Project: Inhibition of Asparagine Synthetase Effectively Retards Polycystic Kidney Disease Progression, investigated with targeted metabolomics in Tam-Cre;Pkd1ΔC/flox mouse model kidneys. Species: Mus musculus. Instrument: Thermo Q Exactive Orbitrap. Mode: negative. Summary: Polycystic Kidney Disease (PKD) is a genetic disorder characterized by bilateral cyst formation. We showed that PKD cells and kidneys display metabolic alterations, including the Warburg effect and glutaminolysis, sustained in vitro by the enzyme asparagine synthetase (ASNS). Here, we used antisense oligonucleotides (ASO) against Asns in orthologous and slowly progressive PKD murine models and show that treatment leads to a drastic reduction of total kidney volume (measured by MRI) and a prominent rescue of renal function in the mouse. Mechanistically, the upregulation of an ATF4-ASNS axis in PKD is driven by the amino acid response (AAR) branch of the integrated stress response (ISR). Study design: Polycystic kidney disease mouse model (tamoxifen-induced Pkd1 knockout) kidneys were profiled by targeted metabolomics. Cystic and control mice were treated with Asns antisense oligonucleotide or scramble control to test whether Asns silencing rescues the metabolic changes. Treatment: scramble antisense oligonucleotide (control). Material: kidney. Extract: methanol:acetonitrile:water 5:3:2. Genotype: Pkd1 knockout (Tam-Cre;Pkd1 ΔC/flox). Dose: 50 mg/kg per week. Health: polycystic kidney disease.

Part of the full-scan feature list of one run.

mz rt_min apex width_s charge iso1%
96.168 2.18 4.9e5 1 - -
106.041 2.18 4.1e5 1 - -
965.428 2.18 2.6e5 2 1 68
96.279 2.18 2.2e5 1 - -
253.181 2.18 2.2e5 2 - -
521.387 2.18 2.1e5 8 - -
268.947 2.18 2.0e5 1 - -
381.195 2.18 2.0e5 8 - -
327.218 2.18 1.5e5 4 - -
134.047 2.18 8.4e4 5 - -
527.254 2.18 8.2e4 1 - -
780.592 2.18 7.7e4 4 - -
611.329 2.18 6.3e4 3 - -
383.175 2.19 4.6e5 14 - -
353.207 2.19 3.4e5 13 - -
403.252 2.19 3.0e5 12 - -
521.397 2.19 1.6e5 6 - -
567.351 2.19 8.8e4 3 - -
343.267 2.19 2.0e5 13 - -
97.328 2.19 1.7e5 2 - -
510.263 2.19 9.4e4 8 - -
515.235 2.19 7.6e4 2 - -
312.254 2.19 7.4e4 2 - -
391.289 2.20 3.1e5 8 - -
450.297 2.20 2.5e5 8 - -
525.435 2.20 2.5e5 1 - -
405.304 2.20 2.1e5 8 - -
375.306 2.20 2.0e5 16 - -
368.219 2.20 2.0e5 5 - -
267.197 2.20 9.4e4 1 - -
253.145 2.20 8.5e4 1 - -
427.201 2.20 8.4e4 5 - -
241.217 2.20 7.6e4 6 - -
372.139 2.20 6.9e4 9 - -
501.344 2.20 1.2e5 1 - -
428.874 2.20 7.1e5 1 - -
430.871 2.20 6.1e5 1 - -
407.265 2.20 5.7e5 27 - -
474.879 2.20 3.9e5 1 - -
426.877 2.20 3.6e5 1 - -
476.876 2.20 2.9e5 1 - -
417.268 2.20 2.4e5 12 1 44
488.895 2.20 2.1e5 1 - -
432.868 2.20 2.0e5 1 - -
472.882 2.20 1.8e5 1 - -
318.905 2.20 1.7e5 1 - -
490.892 2.20 1.6e5 1 - -
316.908 2.20 1.4e5 2 - -
495.300 2.20 1.2e5 6 - -
478.873 2.20 1.2e5 1 - -
391.270 2.20 8.5e4 6 - -
580.363 2.21 4.7e5 6 - -
311.223 2.21 3.7e5 2 - -
225.150 2.21 3.4e5 2 1 18
269.212 2.21 3.2e5 2 - -
566.346 2.21 2.3e5 4 - -
941.428 2.21 1.4e5 1 1 50
93.824 2.21 1.4e5 5 - -
93.501 2.21 1.3e5 2 - -
390.276 2.21 1.2e5 6 - -
343.249 2.21 9.5e4 2 - -
547.422 2.21 8.8e4 3 - -
93.612 2.21 6.1e4 1 - -
315.254 2.21 4.0e5 1 1 29
864.576 2.21 3.8e5 18 1 56
866.591 2.21 2.4e5 2 - -
509.261 2.21 2.3e5 5 - -
653.358 2.21 1.5e5 10 1 57
832.599 2.21 1.1e5 1 - -
536.406 2.21 8.7e4 3 - -
293.212 2.21 8.4e4 4 - -
611.402 2.22 4.0e5 5 1 35
469.283 2.22 2.3e5 6 - -
385.260 2.22 1.2e5 2 - -
587.471 2.22 4.1e5 1 - -
617.482 2.22 2.1e5 6 1 42
299.223 2.22 1.8e5 2 - -
563.380 2.22 1.5e5 2 - -
405.286 2.22 1.1e5 2 - -
598.371 2.22 1.1e5 4 - -
281.249 2.22 9.1e4 3 - -
501.111 2.22 6.8e4 7 - -
306.197 2.23 7.2e5 14 - -
126.965 2.23 6.5e5 69 - -
403.325 2.23 6.5e5 13 1 24
91.022 2.23 6.4e5 1 - -
877.215 2.23 6.2e5 7 1 66
403.289 2.23 5.5e5 20 - -
480.310 2.23 5.4e5 4 1 27
834.529 2.23 5.3e5 6 - -
917.428 2.23 4.8e5 2 1 62
297.047 2.23 4.3e5 1 - -
451.291 2.23 3.6e5 11 - -
412.171 2.23 3.1e5 5 - -
579.357 2.23 2.9e5 7 - -
426.187 2.23 2.7e5 15 - -
786.529 2.23 2.5e5 6 - -
366.163 2.23 2.4e5 9 1 33
183.139 2.23 2.4e5 1 - -
581.366 2.23 2.3e5 3 - -
